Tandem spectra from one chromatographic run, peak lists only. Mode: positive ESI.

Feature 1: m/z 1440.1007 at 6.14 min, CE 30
71.085 2
85.102 2
95.086 4
97.101 2
109.101 3
253.254 2
304.195 7
432.466 2
579.534 100
712.280 3
723.288 2

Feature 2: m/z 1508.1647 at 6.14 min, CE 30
80.985 3
86.096 9
116.878 3
122.465 2
184.073 100
277.109 3
304.227 10
350.192 3
788.616 20

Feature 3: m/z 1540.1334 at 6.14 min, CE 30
82.683 10
86.148 11
93.266 10
120.966 8
129.648 10
146.980 10
155.013 8
159.425 8
184.073 100
297.889 10
299.068 11
304.217 51
341.306 15
580.536 16
629.550 66
635.978 9
713.048 13
789.252 9

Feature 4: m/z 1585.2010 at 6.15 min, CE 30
70.841 3
76.125 3
78.290 4
86.096 6
112.814 3
124.999 4
146.528 3
157.636 3
184.073 100
185.077 4
215.376 4
243.695 3
304.196 15
376.656 4
712.218 4
814.625 4

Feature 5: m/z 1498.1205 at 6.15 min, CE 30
81.070 7
247.941 8
304.229 12
387.289 51
392.293 23
579.535 100
590.555 7
778.576 7
1133.909 6

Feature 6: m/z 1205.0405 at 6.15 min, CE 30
85.922 3
184.073 3
304.214 11
520.423 3
588.532 100
588.629 2
599.504 4
639.496 75

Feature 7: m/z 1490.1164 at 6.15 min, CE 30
85.101 11
243.883 15
304.193 36
304.233 21
341.305 44
579.533 100
629.551 96
676.614 12
712.500 15
770.542 17
1336.406 14

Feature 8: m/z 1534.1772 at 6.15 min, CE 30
80.629 2
86.097 8
90.057 2
91.965 2
135.719 2
167.980 2
184.074 100
192.346 2
208.514 3
304.214 10
384.384 2
554.455 3
711.124 3
788.620 5
814.629 11

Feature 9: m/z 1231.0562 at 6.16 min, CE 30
304.189 3
304.224 7
588.532 100
602.724 3
607.868 3
665.511 93
706.686 3
710.730 4
899.455 3

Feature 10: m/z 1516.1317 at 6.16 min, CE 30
70.850 8
80.265 10
82.008 9
94.244 9
95.085 11
97.792 11
105.981 10
123.118 10
131.023 11
149.375 8
152.720 8
184.074 100
299.470 9
304.204 49
341.308 9
579.534 57
605.546 45
629.540 32
655.561 76
711.942 11

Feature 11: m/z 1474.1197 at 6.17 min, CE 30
81.070 14
159.040 7
304.213 53
363.289 35
364.262 9
391.320 33
436.537 7
579.536 100
605.550 11
712.802 13
822.452 8
954.745 8

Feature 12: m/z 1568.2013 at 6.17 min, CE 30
86.096 3
153.501 4
184.073 100
282.721 3
304.216 21
387.790 3
712.770 5
746.589 4
790.535 7
814.637 5
1362.630 4

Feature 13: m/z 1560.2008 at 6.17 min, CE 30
78.732 3
82.785 3
85.570 3
86.096 5
95.085 3
123.698 3
184.074 100
201.762 3
218.038 3
304.196 12
624.241 3
710.893 4
780.987 3
814.625 15

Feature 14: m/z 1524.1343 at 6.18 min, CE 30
79.054 6
81.070 8
83.085 6
91.054 5
93.070 8
95.085 21
105.071 6
107.086 5
109.101 6
120.966 17
135.117 5
164.008 9
184.073 8
294.313 7
304.191 10
304.231 10
387.288 66
392.290 24
605.550 100
629.548 7
769.557 6
778.573 17

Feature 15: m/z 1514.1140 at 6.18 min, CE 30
71.393 2
78.047 2
80.630 2
84.389 3
94.988 3
95.085 3
120.966 41
126.508 3
164.008 43
184.073 21
230.909 3
304.201 13
605.551 25
627.532 31
710.826 4
725.508 12
768.551 100
883.610 3
1113.164 3

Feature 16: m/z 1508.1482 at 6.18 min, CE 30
79.054 5
81.070 18
83.086 4
93.070 15
95.085 16
107.085 4
109.100 4
121.101 9
135.116 4
184.073 51
266.283 11
279.265 3
304.210 17
363.289 23
364.261 32
391.321 100
392.292 11
613.553 18
712.611 4
754.571 9
762.604 3
788.619 3

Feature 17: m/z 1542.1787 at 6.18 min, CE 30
86.096 4
124.999 2
184.073 100
304.219 9
605.546 19
655.565 23
712.418 3
788.616 20
796.610 4

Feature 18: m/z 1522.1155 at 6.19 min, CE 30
74.245 4
95.085 4
120.966 49
126.856 4
164.009 64
184.074 24
279.268 5
304.213 20
605.548 23
627.535 35
710.898 5
725.504 8
733.512 18
768.554 100
776.555 88

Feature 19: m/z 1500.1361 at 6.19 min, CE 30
71.086 5
79.054 4
81.070 13
83.086 7
85.101 4
93.070 6
95.086 14
97.101 6
107.085 4
109.101 9
121.101 6
123.117 4
135.117 5
265.253 3
266.284 4
363.289 7
364.261 15
391.320 44
392.292 3
605.550 100
613.556 6
754.576 3

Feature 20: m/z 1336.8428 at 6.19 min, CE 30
102.048 2
121.987 2
226.069 2
304.201 7
402.690 2
464.562 2
807.651 2
809.667 3
969.708 9
970.706 18
971.712 27
1133.769 7
1336.844 100

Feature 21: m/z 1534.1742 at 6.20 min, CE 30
81.070 3
86.096 8
125.000 3
164.008 2
184.073 100
304.194 7
391.320 7
712.525 3
788.614 26

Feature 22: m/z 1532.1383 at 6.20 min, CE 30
79.054 10
81.070 11
93.070 9
95.086 14
121.036 9
122.090 9
151.773 9
164.008 13
184.074 80
297.564 9
304.198 42
364.258 18
387.289 100
387.342 13
391.318 58
392.292 49
435.682 9
712.516 10
715.695 9
776.556 9
777.551 15
778.592 18

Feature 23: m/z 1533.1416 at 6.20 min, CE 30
78.124 15
81.070 15
89.791 13
93.070 16
95.086 22
108.343 13
110.310 13
121.101 16
184.073 100
192.731 13
304.199 45
304.234 15
387.289 91
388.293 19
389.882 13
391.322 71
392.292 16
446.823 14
710.907 19
747.884 16
778.584 22

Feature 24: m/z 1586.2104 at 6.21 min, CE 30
77.321 2
86.096 4
161.633 2
184.073 100
249.565 2
304.215 17
713.106 3
840.642 16

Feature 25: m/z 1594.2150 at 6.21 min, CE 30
75.701 4
78.056 4
82.125 4
86.096 5
122.269 4
142.527 4
143.933 4
176.032 4
183.620 4
184.074 100
207.997 4
304.199 21
361.594 4
570.293 4
710.928 5
840.638 18
875.353 4

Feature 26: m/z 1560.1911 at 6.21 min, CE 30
74.660 2
86.096 11
89.414 3
94.746 2
164.434 2
177.314 2
184.073 100
186.632 3
258.814 2
276.926 2
304.223 12
395.961 2
712.851 4
727.552 2
814.627 16

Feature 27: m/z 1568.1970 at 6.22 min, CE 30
76.437 3
86.096 4
184.074 100
213.955 3
304.196 15
418.717 3
605.548 13
681.575 13
712.550 4
814.628 13
822.638 5
941.044 4
1543.679 4

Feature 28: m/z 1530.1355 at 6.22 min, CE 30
71.086 7
76.285 7
80.132 7
81.070 13
93.070 10
95.085 14
120.966 33
129.278 7
164.009 31
184.074 36
237.464 8
241.932 8
296.630 7
304.197 41
605.557 61
635.544 9
643.564 72
710.904 12
733.514 30
768.552 13
776.557 100
790.527 15

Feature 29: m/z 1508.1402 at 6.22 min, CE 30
79.054 6
81.070 10
83.086 5
91.054 3
93.070 8
95.086 11
97.065 2
97.101 3
107.086 5
109.101 4
121.101 5
135.117 4
184.073 6
266.284 8
279.268 6
304.223 3
363.290 6
364.261 37
391.321 100
514.328 3
613.555 14
754.572 7

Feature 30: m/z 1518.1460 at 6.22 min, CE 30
70.171 4
71.086 5
81.070 10
83.086 10
85.101 4
95.086 13
97.101 8
109.101 8
111.117 4
120.966 3
121.101 5
123.117 4
135.117 6
164.009 4
184.074 4
265.253 5
304.223 5
308.294 4
605.550 89
606.553 2
631.566 100

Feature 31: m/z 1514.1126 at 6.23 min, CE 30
85.391 3
95.085 2
120.966 36
164.008 55
184.074 8
441.235 3
605.549 26
627.533 38
725.506 16
768.551 100

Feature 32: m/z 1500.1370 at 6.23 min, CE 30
71.086 4
79.054 4
81.070 11
83.086 6
85.101 3
93.070 5
95.086 13
97.101 6
107.085 4
109.101 7
121.101 6
123.116 3
135.117 5
265.253 3
266.285 4
279.269 3
363.289 3
364.261 19
391.321 49
605.550 100
613.555 6
754.578 4

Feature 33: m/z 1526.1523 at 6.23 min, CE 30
71.086 3
79.054 3
81.070 18
83.086 11
93.070 7
95.086 21
97.101 9
107.085 5
109.102 10
121.101 8
123.116 6
135.117 5
265.252 3
304.204 8
364.261 18
390.275 12
391.321 82
417.336 8
605.550 90
631.566 100
639.567 8
780.591 3

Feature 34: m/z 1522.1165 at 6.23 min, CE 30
81.070 5
93.070 3
95.086 5
97.102 5
120.966 53
135.117 4
164.008 87
184.072 5
233.911 3
279.268 4
304.202 15
493.266 4
605.552 34
606.551 5
627.534 43
632.570 4
635.533 6
710.889 5
725.507 17
733.513 31
768.553 100
776.555 74

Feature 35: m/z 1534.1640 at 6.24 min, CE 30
79.054 10
81.070 19
83.086 4
86.096 5
93.070 6
95.086 14
97.065 3
107.085 5
109.101 5
120.966 4
121.101 7
184.073 100
279.268 4
304.211 20
364.260 16
390.277 16
391.320 97
417.337 4
639.570 11
712.931 4
788.616 20
1003.049 4

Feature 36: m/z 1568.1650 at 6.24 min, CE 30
81.070 6
85.276 5
95.086 8
111.901 4
149.793 4
173.682 5
184.073 100
304.220 19
395.355 8
605.550 46
655.571 6
681.583 50
710.930 7
790.546 5
814.634 5
1009.578 5
1245.704 5

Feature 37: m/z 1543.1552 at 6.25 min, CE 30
81.070 8
93.040 6
120.967 9
136.333 6
156.161 5
164.009 7
184.074 100
213.315 6
249.184 5
257.012 6
257.611 6
304.220 27
336.303 7
496.470 5
605.548 29
606.552 35
655.564 39
656.566 33
713.061 11
788.615 10
789.613 6
1134.455 5

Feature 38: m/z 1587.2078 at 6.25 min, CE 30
70.480 2
80.593 2
86.096 10
155.606 3
184.073 100
185.076 4
212.312 3
219.046 3
219.511 2
304.215 14
372.016 2
411.265 2
648.421 2
712.739 2
840.638 6
841.647 9
1540.633 3

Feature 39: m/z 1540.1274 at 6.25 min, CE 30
120.966 52
164.009 67
184.073 25
190.885 7
278.766 7
294.105 8
304.201 30
360.424 8
605.542 27
627.530 13
631.563 25
653.548 14
725.509 7
751.518 24
768.551 75
794.568 100

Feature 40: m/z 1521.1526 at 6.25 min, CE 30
82.793 17
120.391 15
163.395 15
181.331 16
184.073 34
232.224 19
304.205 100
492.775 15
605.549 33
606.552 69
607.551 34
608.553 21
631.562 29
632.567 33
633.572 65
712.703 26

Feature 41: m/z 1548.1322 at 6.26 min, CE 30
88.331 11
95.086 14
105.002 10
107.086 12
120.966 72
164.009 100
184.074 47
259.326 11
304.189 21
304.229 23
321.338 12
605.545 13
627.529 27
710.914 18
768.557 85
776.564 19
794.573 26
802.568 91
1179.711 12

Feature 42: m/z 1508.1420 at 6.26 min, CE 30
79.054 5
81.070 11
93.070 8
95.085 12
97.102 3
107.085 3
109.101 4
121.101 9
184.074 22
224.203 3
266.284 9
279.268 4
304.193 6
304.233 4
363.289 11
364.260 34
391.320 100
392.292 4
613.555 12
712.455 3
754.566 10
1286.627 3

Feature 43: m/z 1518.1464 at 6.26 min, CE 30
71.086 3
76.898 2
81.070 14
83.086 14
95.086 17
97.101 10
109.101 10
121.101 6
123.117 3
135.117 5
184.073 38
265.253 3
304.193 8
304.234 4
375.800 2
385.697 2
447.592 3
605.551 87
631.566 100
631.678 5
712.692 3
765.171 3

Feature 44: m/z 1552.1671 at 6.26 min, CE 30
83.085 11
86.097 8
95.086 16
105.988 8
107.085 9
129.059 8
164.007 15
184.073 73
194.091 8
229.410 9
244.466 9
304.221 36
390.276 11
391.316 57
474.242 9
631.563 100
798.536 40
812.723 9
1201.397 10

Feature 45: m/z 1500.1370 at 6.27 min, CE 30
71.086 2
81.070 11
83.086 3
93.070 3
95.086 10
97.101 3
109.101 6
121.101 5
135.117 2
184.073 14
304.216 9
363.288 3
364.260 14
391.320 39
392.293 3
605.550 100
613.556 6
712.422 2
746.595 5
754.564 3

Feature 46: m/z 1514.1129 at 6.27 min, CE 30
77.506 3
80.582 3
93.751 3
97.341 2
111.460 3
120.966 20
164.008 30
184.073 6
190.554 3
304.195 6
338.632 3
484.105 3
605.553 11
627.529 17
725.508 13
768.552 100
822.249 3

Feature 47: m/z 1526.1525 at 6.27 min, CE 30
71.086 4
81.070 19
83.085 11
85.101 4
93.070 6
95.086 21
97.101 10
107.085 4
109.101 16
121.101 11
135.117 4
149.132 4
184.074 44
304.194 9
364.258 4
390.276 26
391.321 65
605.550 100
631.565 32
639.568 5
712.200 4
746.589 4

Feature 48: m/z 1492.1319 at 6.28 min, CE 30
81.070 5
83.085 3
95.086 5
167.889 2
184.073 20
259.944 2
304.209 10
308.292 3
415.395 2
565.506 2
605.442 5
605.549 100
746.594 4
760.680 3
888.117 3

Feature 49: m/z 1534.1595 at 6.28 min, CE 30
70.086 4
78.129 5
83.523 4
95.086 9
95.856 5
107.086 6
117.078 5
124.623 4
152.039 5
184.074 22
188.633 5
304.218 23
363.286 5
364.259 8
365.878 5
390.276 10
391.319 100
456.404 5
639.578 16
710.786 6
754.574 7
1319.964 6

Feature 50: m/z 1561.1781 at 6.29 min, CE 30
70.061 10
81.070 15
91.026 9
95.086 15
97.525 12
153.986 10
159.869 11
184.074 60
208.916 11
304.197 45
304.236 16
364.506 11
390.276 43
391.324 100
392.326 43
508.888 11
532.973 11
556.684 12
576.750 11
711.042 23
1389.435 14

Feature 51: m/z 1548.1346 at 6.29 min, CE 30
120.967 26
160.106 24
184.074 39
204.039 23
206.602 21
304.200 90
564.040 21
599.467 22
710.932 29
768.554 100
802.569 76
1094.774 23

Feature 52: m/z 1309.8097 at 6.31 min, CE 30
104.009 3
104.992 3
132.987 10
182.124 2
201.906 2
226.068 3
304.215 13
336.067 100
710.763 3
816.665 7
820.283 2
834.677 3
996.728 48
1291.812 14
1309.808 59

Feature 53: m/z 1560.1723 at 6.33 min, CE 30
79.054 7
81.070 21
81.215 5
83.085 6
93.070 6
95.085 15
107.086 6
121.102 7
151.214 5
184.073 27
294.315 7
304.194 14
304.231 9
389.305 100
390.276 5
391.321 18
392.288 30
459.217 6
572.573 5
639.570 17
710.855 5
941.360 5

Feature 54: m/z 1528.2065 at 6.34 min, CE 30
86.096 6
125.000 2
184.073 100
304.227 4
748.624 30

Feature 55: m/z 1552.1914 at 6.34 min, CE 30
73.607 3
81.070 4
85.101 4
86.096 14
95.085 4
109.101 4
146.981 5
151.649 3
184.073 100
228.138 3
304.210 19
389.304 14
392.287 4
631.563 36
770.600 6
772.611 17
818.061 4
1076.373 4
1430.551 4

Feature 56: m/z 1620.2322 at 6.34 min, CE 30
86.096 12
103.751 3
140.296 2
167.638 3
184.073 100
210.509 3
263.829 3
304.194 9
344.669 2
840.641 14
925.435 3
1000.891 3

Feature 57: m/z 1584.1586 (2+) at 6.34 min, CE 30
120.966 20
130.850 10
145.999 10
164.009 41
184.073 37
186.996 10
283.284 10
304.196 20
304.229 11
343.363 10
620.152 11
710.910 13
759.532 11
760.534 18
761.536 11
802.577 76
802.731 10
803.575 100
804.569 54
1651.940 11
1801.324 10
1846.928 11

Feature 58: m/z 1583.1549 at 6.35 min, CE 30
79.054 4
120.966 31
162.589 4
164.008 36
184.073 20
304.198 19
307.297 5
661.554 14
662.549 4
759.530 31
760.530 24
802.570 88
803.403 5
803.573 100
807.025 3
1398.369 4

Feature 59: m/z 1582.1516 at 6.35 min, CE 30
81.070 3
89.171 3
91.054 2
95.085 2
97.101 2
120.966 23
121.101 2
145.998 4
161.224 2
164.009 26
176.993 3
184.074 12
304.186 4
304.226 7
307.300 4
491.253 3
639.563 2
661.549 9
712.586 2
759.529 31
802.571 100
824.555 2

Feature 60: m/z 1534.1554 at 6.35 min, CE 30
79.054 6
79.787 5
81.070 25
83.086 7
91.053 5
93.070 6
95.086 10
109.101 5
121.101 8
135.117 6
154.494 5
184.073 9
294.317 18
304.191 8
304.225 10
307.300 9
363.291 40
389.305 100
391.318 11
392.292 74
639.567 8
710.885 5

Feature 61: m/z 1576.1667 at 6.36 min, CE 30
81.070 8
99.551 9
117.324 8
117.426 7
120.966 9
139.589 9
184.072 27
304.213 45
383.705 8
389.306 47
392.295 11
579.362 9
655.567 100
710.955 12
796.620 12
856.747 8
965.702 9

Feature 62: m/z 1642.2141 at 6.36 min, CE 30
86.096 21
102.453 12
123.396 11
123.925 12
146.982 70
182.718 13
194.935 10
241.579 12
297.604 13
304.215 60
679.559 46
680.563 24
804.561 17
820.967 13
862.629 86
863.631 100

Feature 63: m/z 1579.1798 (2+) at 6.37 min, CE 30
79.921 7
90.981 7
163.344 7
184.073 100
184.212 7
206.476 9
264.375 7
304.188 13
389.304 40
393.291 7
657.579 53
658.582 38
798.536 11
824.553 28
825.545 17

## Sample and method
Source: Homo sapiens
Instrument: Thermo Q Exactive HF hybrid Orbitrap
Mass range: highmz
Time: 12 days
Treatment: fatty acid supplementation
Material: iPSC-derived cardiomyocytes
Method: reversed phase C18, positive mode
Genotype: HADHA mutant
Title: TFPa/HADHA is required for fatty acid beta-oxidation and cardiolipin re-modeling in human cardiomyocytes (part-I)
